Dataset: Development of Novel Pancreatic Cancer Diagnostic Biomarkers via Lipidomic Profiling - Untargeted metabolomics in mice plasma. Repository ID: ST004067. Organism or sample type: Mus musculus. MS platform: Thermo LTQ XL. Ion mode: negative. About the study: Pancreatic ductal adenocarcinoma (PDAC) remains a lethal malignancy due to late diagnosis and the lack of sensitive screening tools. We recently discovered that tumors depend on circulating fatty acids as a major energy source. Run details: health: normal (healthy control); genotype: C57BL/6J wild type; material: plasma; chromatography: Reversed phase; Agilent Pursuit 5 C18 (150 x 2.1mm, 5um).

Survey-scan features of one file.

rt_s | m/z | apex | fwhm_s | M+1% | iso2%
23 | 238.9 | 2.8e4 | 14 | - | -
27 | 219.0 | 2.7e4 | 8 | - | -
48 | 238.9 | 2.7e4 | 17 | - | -
61 | 162.8 | 8.2e5 | 5 | - | -
61 | 160.8 | 8.1e5 | 5 | - | -
61 | 164.8 | 2.8e5 | 5 | - | -
61 | 154.9 | 1.5e5 | 5 | - | -
65 | 215.0 | 2.7e6 | 6 | - | -
65 | 217.0 | 8.9e5 | 6 | - | -
65 | 268.8 | 5.9e5 | 4 | - | -
65 | 270.8 | 3.6e5 | 2 | - | -
65 | 150.9 | 3.6e5 | 3 | - | -
65 | 266.8 | 3.5e5 | 3 | - | -
65 | 152.9 | 3.2e5 | 3 | - | -
65 | 124.0 | 3.0e5 | 5 | - | -
65 | 210.8 | 2.5e5 | 2 | - | -
65 | 94.9 | 5.4e5 | 7 | - | -
65 | 92.9 | 3.0e5 | 8 | - | -
66 | 278.8 | 2.9e5 | 4 | - | -
66 | 276.8 | 2.4e5 | 3 | - | -
66 | 225.1 | 2.4e5 | 10 | - | -
66 | 119.0 | 2.2e5 | 10 | - | -
66 | 179.1 | 8.0e5 | 11 | - | -
66 | 218.9 | 2.0e5 | 3 | - | -
67 | 220.9 | 1.9e5 | 3 | - | -
68 | 249.0 | 3.7e5 | 12 | - | -
68 | 288.9 | 2.4e5 | 5 | - | -
68 | 286.9 | 2.5e5 | 5 | - | -
69 | 228.9 | 3.1e5 | 12 | - | -
69 | 296.9 | 3.0e5 | 12 | - | -
69 | 230.9 | 2.1e5 | 4 | - | -
70 | 103.0 | 8.8e5 | 14 | - | -
70 | 105.0 | 3.1e5 | 13 | - | -
73 | 113.0 | 3.3e5 | 10 | - | -
73 | 170.9 | 2.1e5 | 10 | - | -
73 | 113.0 | 1.4e6 | 10 | - | -
73 | 89.0 | 3.3e5 | 12 | - | -
73 | 101.0 | 3.1e5 | 11 | - | -
75 | 238.9 | 4.6e5 | 11 | - | -
75 | 306.9 | 3.1e5 | 9 | - | -
